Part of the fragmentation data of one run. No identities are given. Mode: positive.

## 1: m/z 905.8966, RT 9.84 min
	'88.1135','8'
	'102.1290','10'
	'559.4697','9'
	'560.4742','13'
	'578.5182','5'
	'591.5235','5'
	'592.5328','6'
	'602.5243','12'
	'603.5318','25'
	'604.5399','38'
	'605.5413','29'
	'606.5333','19'
	'823.6747','93'
	'847.6707','14'
	'887.8074','10'
	'888.7385','6'
	'888.7813','11'
	'905.8898','100'

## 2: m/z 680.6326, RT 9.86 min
	'409.3786','6'
	'439.2053','4'
	'495.2591','22'
	'551.3213','22'
	'607.3845','31'
	'663.4481','100'
	'680.6304','18'

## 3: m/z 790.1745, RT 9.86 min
	'184.0751','37'
	'185.0737','10'
	'491.4051','14'
	'491.4265','11'
	'493.4153','8'
	'493.4253','8'
	'517.4033','10'
	'519.4423','42'
	'521.4575','100'
	'545.4581','18'
	'547.4624','42'
	'549.4842','20'
	'551.5118','7'
	'573.4869','10'
	'575.4860','19'
	'605.5345','8'
	'649.5151','16'
	'773.6630','8'

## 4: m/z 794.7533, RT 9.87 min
	'493.4233','20'
	'494.4266','53'
	'495.4304','55'
	'496.4418','17'
	'497.4448','17'
	'520.4425','26'
	'521.4501','55'
	'522.4575','94'
	'523.4605','100'
	'548.4735','35'
	'549.4782','57'
	'550.4883','43'
	'551.4911','52'
	'576.5043','28'
	'577.5086','45'
	'578.5212','13'
	'579.5222','19'
	'605.5375','11'

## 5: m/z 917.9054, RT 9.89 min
	'88.1138','14'
	'116.1433','9'
	'573.4886','20'
	'576.5096','12'
	'577.5172','53'
	'578.5161','82'
	'601.5171','21'
	'602.5247','12'
	'603.5303','72'
	'604.5329','100'
	'617.5105','30'
	'618.5125','58'
	'619.5262','43'
	'644.5304','13'
	'812.7919','16'
	'882.7621','28'
	'900.7667','72'
	'901.7779','19'

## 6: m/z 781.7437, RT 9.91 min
	'481.4245','55'
	'482.4277','89'
	'495.4397','19'
	'496.4429','28'
	'507.4408','45'
	'508.4441','84'
	'509.4562','52'
	'510.4588','100'
	'521.4545','40'
	'522.4584','78'
	'535.4719','41'
	'536.4747','97'
	'538.4881','19'
	'549.4861','35'
	'550.4904','86'
	'563.5007','25'
	'564.5060','71'
	'578.5204','42'

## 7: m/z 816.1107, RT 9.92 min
	'516.5126','6'
	'517.4335','4'
	'543.4379','9'
	'545.4599','8'
	'547.4702','100'
	'549.4852','8'
	'798.7723','4'

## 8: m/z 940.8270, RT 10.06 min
	'88.1130','13'
	'339.2855','1'
	'547.4743','1'
	'549.4862','5'
	'575.4996','3'
	'577.5226','1'
	'601.5131','1'
	'603.5348','4'
	'615.4957','1'
	'617.5065','2'
	'627.5295','6'
	'629.5450','13'
	'631.5478','1'
	'641.5209','1'
	'655.5652','2'
	'905.7588','2'
	'923.7618','7'
	'940.8175','100'

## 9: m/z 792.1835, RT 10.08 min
	'493.4042','24'
	'493.4266','17'
	'495.4407','45'
	'519.4357','33'
	'519.4601','7'
	'521.4370','11'
	'521.4610','100'
	'523.4424','7'
	'523.4759','99'
	'547.4673','70'
	'549.4889','95'
	'551.5052','11'
	'575.4932','22'
	'575.5184','11'
	'579.5275','15'
	'603.5525','8'
	'651.5143','20'
	'775.6768','9'

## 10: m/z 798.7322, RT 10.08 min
	'496.4436','4'
	'497.4445','8'
	'498.4490','8'
	'499.4523','4'
	'522.4521','2'
	'523.4608','9'
	'524.4633','15'
	'525.4739','16'
	'526.4768','8'
	'527.4815','6'
	'550.4969','2'
	'551.4926','7'
	'552.5003','13'
	'553.4985','8'
	'579.5165','4'
	'580.5265','6'
	'581.5306','5'
	'798.7352','100'

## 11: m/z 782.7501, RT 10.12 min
	'495.4392','16'
	'509.4552','100'
	'523.4714','45'
	'537.4860','59'
	'551.5026','39'
	'565.5167','12'

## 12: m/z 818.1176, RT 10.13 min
	'519.4432','14'
	'521.4359','5'
	'521.4583','12'
	'523.4629','12'
	'535.4694','7'
	'545.4595','12'
	'547.4720','34'
	'547.5064','4'
	'549.4874','100'
	'551.5157','7'
	'573.4811','14'
	'575.5073','15'
	'603.5105','7'
	'677.5664','6'
	'760.5556','6'
	'801.6860','5'

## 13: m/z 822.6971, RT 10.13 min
	'521.4546','25'
	'522.4581','67'
	'523.4615','67'
	'524.4741','15'
	'525.4760','15'
	'547.4706','14'
	'548.4733','43'
	'549.4802','71'
	'550.4886','94'
	'551.4915','100'
	'575.5004','11'
	'576.5048','41'
	'577.5086','56'
	'578.5203','25'
	'579.5225','33'
	'604.5354','11'
	'605.5398','18'
	'805.7156','10'

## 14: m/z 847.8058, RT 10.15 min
	'339.2885','10'
	'340.2920','9'
	'521.4545','8'
	'522.4583','14'
	'547.4678','68'
	'548.4715','81'
	'549.4830','40'
	'550.4873','50'
	'573.4854','17'
	'574.4884','31'
	'575.4985','75'
	'576.5019','100'
	'578.5155','10'
	'601.5163','19'
	'602.5190','37'
	'603.5315','32'
	'604.5334','51'
	'830.7269','38'

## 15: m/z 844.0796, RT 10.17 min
	'521.4513','15'
	'545.4513','34'
	'547.4688','16'
	'549.4803','5'
	'571.4726','5'
	'573.4828','40'
	'575.4974','100'
	'577.5109','15'
	'601.5131','7'
	'827.7130','17'

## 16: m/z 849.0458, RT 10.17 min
	'340.2921','7'
	'522.4580','7'
	'547.4697','30'
	'548.4724','74'
	'549.4759','85'
	'550.4876','53'
	'551.4911','54'
	'574.4886','19'
	'575.4971','50'
	'576.5031','91'
	'577.5060','100'
	'578.5188','10'
	'579.5219','10'
	'602.5194','18'
	'603.5257','31'
	'604.5355','30'
	'605.5385','41'
	'831.7303','24'

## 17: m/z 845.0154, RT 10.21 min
	'233.1892','11'
	'521.4549','13'
	'545.4532','29'
	'547.4694','19'
	'549.4879','7'
	'571.4676','10'
	'573.4843','37'
	'575.5002','100'
	'577.5130','30'
	'601.5130','6'
	'603.5317','7'
	'827.7054','12'

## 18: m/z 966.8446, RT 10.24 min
	'88.1128','10'
	'369.3539','1'
	'573.4777','1'
	'575.5049','1'
	'577.5103','2'
	'581.3888','1'
	'865.7173','1'
	'931.8206','1'
	'949.7474','1'
	'949.8096','1'
	'963.7197','1'
	'966.8342','100'

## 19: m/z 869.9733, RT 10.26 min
	'88.1120','41'
	'233.1871','35'
	'233.1949','24'
	'339.2844','24'
	'524.4739','26'
	'547.4664','100'
	'571.4647','45'
	'573.4847','59'
	'575.4861','29'
	'587.5093','44'
	'599.4989','50'
	'600.5132','62'
	'601.4907','32'
	'601.5169','98'
	'603.5261','78'
	'627.5300','33'
	'851.7664','29'
	'853.6960','38'

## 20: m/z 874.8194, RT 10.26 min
	'549.4839','20'
	'550.4890','45'
	'551.4920','42'
	'573.4850','31'
	'574.4883','71'
	'575.4920','78'
	'576.5042','35'
	'577.5096','45'
	'578.5195','10'
	'579.5225','11'
	'600.5054','10'
	'601.5131','25'
	'602.5204','25'
	'603.5280','58'
	'604.5345','93'
	'605.5377','100'
	'629.5401','11'
	'857.7484','39'

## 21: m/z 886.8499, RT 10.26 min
	'339.2884','4'
	'561.4854','15'
	'563.4963','6'
	'573.4833','5'
	'575.5013','40'
	'587.5009','100'
	'589.5155','66'
	'601.5168','59'
	'603.5319','19'
	'615.5318','44'
	'627.5332','5'
	'632.6260','5'
	'851.7402','5'
	'868.8401','5'
	'869.7567','27'

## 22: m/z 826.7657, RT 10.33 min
	'523.4641','2'
	'524.4716','4'
	'525.4776','8'
	'526.4777','9'
	'527.4808','3'
	'550.4922','5'
	'551.4905','11'
	'552.4977','17'
	'553.5002','17'
	'554.5126','7'
	'555.5086','4'
	'555.5347','1'
	'578.5212','3'
	'579.5252','6'
	'580.5273','7'
	'581.5314','6'
	'809.7399','1'
	'826.7637','100'

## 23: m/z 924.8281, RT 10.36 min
	'203.1796','5'
	'269.2265','6'
	'271.2418','6'
	'287.2370','11'
	'289.2517','8'
	'337.2731','6'
	'339.2895','23'
	'575.5019','8'
	'599.5005','11'
	'601.5170','100'
	'603.5322','97'
	'625.5172','81'
	'627.5330','45'
	'629.5489','8'
	'651.5314','6'
	'653.5491','11'
	'889.7603','8'
	'907.7722','60'

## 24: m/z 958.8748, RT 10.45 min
	'88.1136','10'
	'102.1287','14'
	'958.8738','100'

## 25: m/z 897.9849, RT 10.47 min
	'311.2582','13'
	'339.2915','26'
	'573.4825','31'
	'574.5068','22'
	'575.5000','100'
	'577.4935','14'
	'598.4793','15'
	'599.4915','30'
	'599.5189','43'
	'603.5239','24'
	'615.5298','13'
	'615.6434','14'
	'625.5292','12'
	'627.5220','31'
	'627.5483','16'
	'629.5383','52'
	'880.7600','16'
	'881.7646','26'

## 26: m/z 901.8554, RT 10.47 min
	'263.2358','14'
	'339.2873','24'
	'340.2915','56'
	'550.4879','13'
	'575.4993','26'
	'576.5023','38'
	'577.5133','50'
	'578.5164','63'
	'601.5129','74'
	'602.5170','100'
	'603.5286','75'
	'604.5316','98'
	'627.5296','20'
	'628.5334','39'
	'629.5466','21'
	'630.5481','42'
	'866.7622','21'
	'884.7715','73'

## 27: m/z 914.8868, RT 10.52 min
	'339.2891','5'
	'563.4989','4'
	'589.5167','29'
	'591.5333','8'
	'601.5154','9'
	'603.5323','62'
	'615.5319','100'
	'617.5479','13'
	'627.5310','5'
	'629.5479','25'
	'641.5441','4'
	'643.5620','4'
	'879.7739','5'
	'896.8715','7'
	'897.7878','27'

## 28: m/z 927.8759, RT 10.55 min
	'271.2411','5'
	'289.2524','8'
	'339.2889','12'
	'340.2918','7'
	'602.5203','5'
	'603.5323','61'
	'604.5361','100'
	'606.5473','4'
	'627.5328','27'
	'628.5369','55'
	'892.7731','6'
	'910.7914','28'

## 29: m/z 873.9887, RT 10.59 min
	'551.4890','10'
	'551.5151','7'
	'573.4694','33'
	'573.4982','13'
	'574.4951','75'
	'575.4965','99'
	'575.5369','23'
	'576.5176','43'
	'577.5188','37'
	'591.5128','11'
	'591.5457','37'
	'602.5300','28'
	'603.5338','100'
	'604.5276','48'
	'604.5582','22'
	'605.5569','7'
	'786.5980','21'
	'856.7206','8'

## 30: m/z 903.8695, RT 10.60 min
	'265.2520','7'
	'339.2891','7'
	'577.5168','10'
	'578.5198','17'
	'603.5302','86'
	'604.5336','100'
	'605.5519','9'
	'605.9494','7'
	'606.1487','8'
	'606.3399','5'
	'606.5240','9'
	'629.5480','6'
	'630.5515','15'
	'632.5676','5'
	'886.7888','37'
	'900.9293','7'

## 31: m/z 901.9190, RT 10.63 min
	'577.5172','17'
	'578.5215','12'
	'601.5156','7'
	'602.5196','10'
	'603.5320','100'
	'604.5369','6'
	'629.5483','8'
	'885.7870','7'

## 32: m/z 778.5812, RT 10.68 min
	'74.0977','2'
	'116.1439','40'
	'221.0406','4'
	'473.3291','2'
	'743.6209','8'
	'778.5892','100'

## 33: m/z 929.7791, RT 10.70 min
	'339.2887','11'
	'577.5166','33'
	'578.5202','44'
	'601.5172','8'
	'602.5208','14'
	'603.5314','62'
	'604.5345','78'
	'605.5484','15'
	'606.5500','26'
	'628.5369','14'
	'629.5468','75'
	'630.5500','100'
	'631.5695','10'
	'632.5679','22'
	'655.5636','20'
	'656.5665','40'
	'894.7960','18'
	'912.8048','74'

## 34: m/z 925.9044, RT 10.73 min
	'88.1130','34'
	'579.5338','31'
	'601.4875','18'
	'602.5208','76'
	'603.5327','100'
	'604.5155','19'
	'604.5417','30'
	'625.5301','20'
	'626.5188','53'
	'627.5212','71'
	'628.5383','32'
	'654.5289','18'
	'890.7536','26'
	'907.7975','37'
	'908.7549','44'
	'908.7898','28'
	'909.7836','21'
	'923.8166','28'

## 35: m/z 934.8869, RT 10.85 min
	'580.5263','5'
	'603.5320','5'
	'604.5354','15'
	'605.5394','40'
	'606.5444','58'
	'607.5501','47'
	'608.5572','24'
	'609.5639','14'
	'630.5497','6'
	'631.5608','22'
	'632.5616','51'
	'633.5691','87'
	'634.5735','100'
	'635.5764','69'
	'659.5859','5'
	'660.5841','6'
	'661.5953','7'
	'917.8312','21'

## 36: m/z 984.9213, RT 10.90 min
	'603.5311','18'
	'604.5368','41'
	'605.5395','34'
	'630.5523','13'
	'631.5585','22'
	'632.5663','27'
	'633.5695','26'
	'656.5668','23'
	'657.5720','28'
	'658.5833','16'
	'659.5843','20'
	'683.5928','25'
	'684.5970','81'
	'685.6010','100'
	'687.6146','7'
	'711.6146','7'
	'949.8467','20'
	'967.8558','99'

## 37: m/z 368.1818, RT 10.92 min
	'88.1141','100'
	'89.1135','26'
	'89.1218','16'
	'90.1170','9'
	'101.0645','6'
	'130.1669','9'
	'161.1266','4'
	'161.1392','8'
	'162.1324','6'
	'351.2425','9'

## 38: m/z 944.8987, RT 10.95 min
	'589.5157','15'
	'591.5311','17'
	'593.5466','7'
	'603.5319','30'
	'605.5472','12'
	'617.5482','35'
	'619.5629','33'
	'629.5474','20'
	'631.5634','31'
	'633.5788','7'
	'643.5616','22'
	'645.5788','100'
	'647.5910','9'
	'657.5790','21'
	'659.5954','20'
	'671.5924','13'
	'673.6083','16'
	'927.8320','21'

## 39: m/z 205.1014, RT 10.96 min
	'121.0330','4'
	'127.9568','9'
	'149.0236','100'
	'163.9665','14'
	'169.9660','15'
	'170.9640','9'
	'186.9939','16'
	'187.9933','11'

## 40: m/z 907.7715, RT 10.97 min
	'551.5017','7'
	'552.5046','11'
	'577.5170','23'
	'578.5195','34'
	'579.5320','24'
	'580.5348','35'
	'605.5460','74'
	'606.5502','100'
	'607.5624','49'
	'608.5645','67'
	'633.5782','33'
	'634.5816','54'
	'662.6125','5'
	'890.8206','7'
	'904.9477','5'

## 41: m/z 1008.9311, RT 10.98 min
	'339.2884','7'
	'343.2988','5'
	'371.3279','5'
	'603.5322','44'
	'627.5303','12'
	'629.5482','13'
	'631.5635','50'
	'655.5623','9'
	'657.5786','16'
	'681.5792','30'
	'683.5942','19'
	'685.6099','43'
	'707.5945','6'
	'709.6104','100'
	'711.6237','5'
	'735.6243','8'
	'973.8539','10'
	'991.8644','100'

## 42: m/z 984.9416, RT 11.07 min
	'339.2890','5'
	'575.5020','13'
	'577.5169','9'
	'601.5167','31'
	'603.5315','55'
	'605.5475','15'
	'629.5469','45'
	'631.5637','22'
	'657.5784','27'
	'659.5934','54'
	'683.5950','14'
	'685.6083','100'
	'687.6250','40'
	'711.6248','15'
	'713.6407','21'
	'949.8560','9'
	'967.8640','50'
	'981.7462','5'

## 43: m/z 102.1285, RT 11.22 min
	'58.0676','12'
	'60.0478','49'
	'60.0842','28'
	'72.0825','2'
	'74.0990','5'
	'102.1284','100'

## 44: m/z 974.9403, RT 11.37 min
	'563.5011','19'
	'575.4998','11'
	'577.5164','31'
	'589.5153','15'
	'591.5314','16'
	'603.5321','29'
	'661.6075','6'
	'673.6090','7'
	'675.6243','100'
	'687.6256','17'
	'689.6400','23'
	'701.6407','35'
	'703.6559','20'
	'715.6570','11'
	'957.8804','8'

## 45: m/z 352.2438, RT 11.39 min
	'74.0986','100'

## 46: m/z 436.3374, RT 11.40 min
	'113.1306','5'
	'135.1194','3'
	'149.0231','63'
	'167.0333','18'
	'217.0525','10'
	'261.0407','32'
	'261.1531','15'
	'279.1649','5'
	'377.1248','53'
	'377.1452','6'
	'391.2702','8'
	'391.2909','23'
	'394.2403','11'
	'419.3192','26'
	'419.3741','12'
	'436.3327','100'

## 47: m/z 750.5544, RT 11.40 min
	'88.1127','6'
	'161.1290','1'
	'162.1356','1'
	'288.2748','1'
	'363.3292','1'
	'367.3299','1'
	'369.3507','16'
	'370.3539','24'
	'371.3572','13'
	'733.6763','4'
	'748.1720','1'
	'750.5551','100'

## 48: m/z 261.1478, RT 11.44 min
	'88.1128','14'
	'98.9761','100'
	'99.9805','73'
	'102.1250','22'
	'141.0080','34'
	'142.0306','17'
	'158.9982','27'
	'160.0421','41'
	'191.0930','40'
	'201.0621','10'
	'242.9633','23'

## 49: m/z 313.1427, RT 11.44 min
	'91.0552','67'
	'149.0236','100'
	'205.0844','19'
	'239.0687','6'
	'253.2157','9'
	'263.2333','4'
	'269.0403','5'
	'295.2202','4'
	'296.2086','15'
	'313.1406','40'

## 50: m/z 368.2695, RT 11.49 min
	'88.1127','100'
	'89.1163','44'
	'90.1204','6'
	'368.2669','60'

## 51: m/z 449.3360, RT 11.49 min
	'59.0632','76'
	'449.3349','100'

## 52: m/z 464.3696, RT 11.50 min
	'74.0981','50'
	'88.1140','5'
	'343.0155','5'
	'464.3679','100'

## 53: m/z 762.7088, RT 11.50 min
	'184.0717','24'
	'185.0793','4'
	'287.2726','4'
	'301.2869','7'
	'369.3514','100'
	'381.3541','5'
	'383.3674','36'
	'745.6936','6'
	'762.7044','70'

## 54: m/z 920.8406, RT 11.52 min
	'369.3495','6'
	'621.5554','95'
	'623.5765','17'
	'647.5815','8'
	'649.5817','33'
	'920.8391','100'

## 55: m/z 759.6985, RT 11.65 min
	'184.0725','13'
	'185.0759','2'
	'201.1626','1'
	'215.1792','1'
	'259.2398','1'
	'301.2841','1'
	'311.2861','1'
	'365.3142','1'
	'367.3339','10'
	'369.3486','8'
	'369.3690','1'
	'391.3566','3'
	'471.4108','1'
	'483.4285','1'
	'551.5043','1'
	'647.5621','1'
	'757.2776','1'
	'759.6967','100'

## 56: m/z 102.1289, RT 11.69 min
	'58.0682','11'
	'60.0478','49'
	'60.0841','36'
	'74.0986','7'
	'102.1288','100'

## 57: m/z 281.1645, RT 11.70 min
	'121.0288','4'
	'122.0314','5'
	'149.0230','65'
	'150.0259','86'
	'151.0281','100'
	'205.0854','4'
	'206.0887','8'
	'207.0907','20'
	'281.1632','25'

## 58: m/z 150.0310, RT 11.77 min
	'65.0411','6'
	'66.0440','12'
	'80.0235','1'
	'93.0341','2'
	'94.0372','7'
	'121.0288','2'
	'122.0318','13'
	'150.0270','100'

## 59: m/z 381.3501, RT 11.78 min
	'102.1280','100'
	'103.1311','46'
	'191.1792','4'
	'299.2740','14'
	'311.2706','8'
	'381.3515','87'

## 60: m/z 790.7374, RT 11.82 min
	'184.0717','24'
	'185.0773','4'
	'287.2797','6'
	'301.2876','16'
	'369.3537','57'
	'381.3518','32'
	'383.3672','100'
	'605.5489','31'
	'627.5425','6'
	'649.5185','33'
	'732.5355','8'
	'732.5613','15'
	'747.4583','5'
	'747.5001','8'
	'773.6987','5'
	'773.7214','19'
	'773.7803','5'
	'790.7425','76'

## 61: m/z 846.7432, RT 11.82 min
	'339.2942','1'
	'547.4689','24'
	'549.4808','7'
	'551.5157','1'
	'573.4770','6'
	'575.5012','27'
	'577.5170','11'
	'601.5204','1'
	'603.5352','7'
	'788.6094','3'
	'788.6466','1'
	'829.7127','4'
	'846.7510','100'

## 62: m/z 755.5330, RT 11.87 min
	'148.1140','3'
	'189.1696','4'
	'190.1619','2'
	'218.2043','3'
	'287.2721','3'
	'369.3462','23'
	'370.3537','37'
	'370.3732','5'
	'371.3611','46'
	'371.3999','3'
	'372.3697','15'
	'614.5073','9'
	'614.5345','6'
	'696.4611','21'
	'738.6810','6'
	'738.7219','7'
	'753.2834','3'
	'755.5381','100'

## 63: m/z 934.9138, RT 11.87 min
	'577.5127','16'
	'605.5402','7'
	'607.5613','7'
	'630.5294','5'
	'633.5712','10'
	'635.5704','6'
	'635.6264','76'
	'647.6340','10'
	'652.5352','5'
	'661.6469','100'
	'675.6772','6'
	'689.6396','4'
	'917.8702','9'
	'917.9025','4'

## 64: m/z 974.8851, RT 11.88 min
	'369.3478','3'
	'621.5579','2'
	'623.5700','10'
	'647.5697','5'
	'649.5895','29'
	'675.6035','56'
	'701.6241','5'
	'974.8891','100'

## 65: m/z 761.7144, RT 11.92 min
	'184.0725','57'
	'185.0759','10'
	'367.3348','8'
	'369.3507','15'
	'473.4292','4'
	'761.7166','100'

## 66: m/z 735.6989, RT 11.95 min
	'184.0738','8'
	'273.2532','1'
	'349.3499','2'
	'367.3586','2'
	'369.3508','33'
	'447.4156','6'
	'459.4167','2'
	'527.4843','1'
	'735.6929','100'

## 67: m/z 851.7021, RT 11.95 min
	'549.4843','8'
	'550.4911','14'
	'551.4980','37'
	'552.5034','60'
	'577.5169','54'
	'578.5224','100'
	'580.5383','7'
	'606.5415','4'
	'800.6579','5'
	'816.6551','5'
	'851.6920','70'

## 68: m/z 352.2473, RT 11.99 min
	'74.0978','100'
	'352.2472','51'

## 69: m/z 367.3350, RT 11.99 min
	'88.1132','100'
	'89.1163','33'
	'367.3352','16'

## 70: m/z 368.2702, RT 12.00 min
	'88.1135','100'
	'89.1169','49'
	'90.1209','10'
	'368.2673','83'

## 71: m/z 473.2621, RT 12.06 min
	'59.0628','12'
	'88.1133','2'
	'248.9750','1'
	'301.1342','4'
	'301.1484','1'
	'353.0984','1'
	'413.2686','23'
	'414.1743','1'
	'414.2685','7'
	'415.2910','1'
	'473.2600','100'

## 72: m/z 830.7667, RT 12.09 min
	'369.3500','86'
	'813.7502','6'
	'830.7632','100'

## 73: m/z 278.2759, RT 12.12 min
	'98.9757','10'
	'149.0227','100'
	'158.0115','24'
	'205.0854','25'

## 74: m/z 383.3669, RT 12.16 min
	'81.0709','1'
	'95.0865','2'
	'123.1169','2'
	'135.1159','2'
	'147.1153','2'
	'149.1315','2'
	'161.1313','3'
	'163.1471','2'
	'175.1456','3'
	'189.1618','3'
	'217.1922','2'
	'229.1957','2'
	'257.2288','2'
	'287.2701','4'
	'301.1396','35'
	'301.2884','14'
	'313.2859','7'
	'383.3648','100'

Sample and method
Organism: Homo sapiens
This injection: method: positive mode QTOF; medium: delipidated serum DMEM; strain: HuH-7_Lok; material: cells; treatment: BSA-oleic acid; genotype: empty vector; dose: 200 uM; time: 24 hours
Data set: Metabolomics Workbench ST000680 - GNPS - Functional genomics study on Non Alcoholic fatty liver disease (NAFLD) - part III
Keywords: Metabolomics Workbench, ST000680, MS analysis
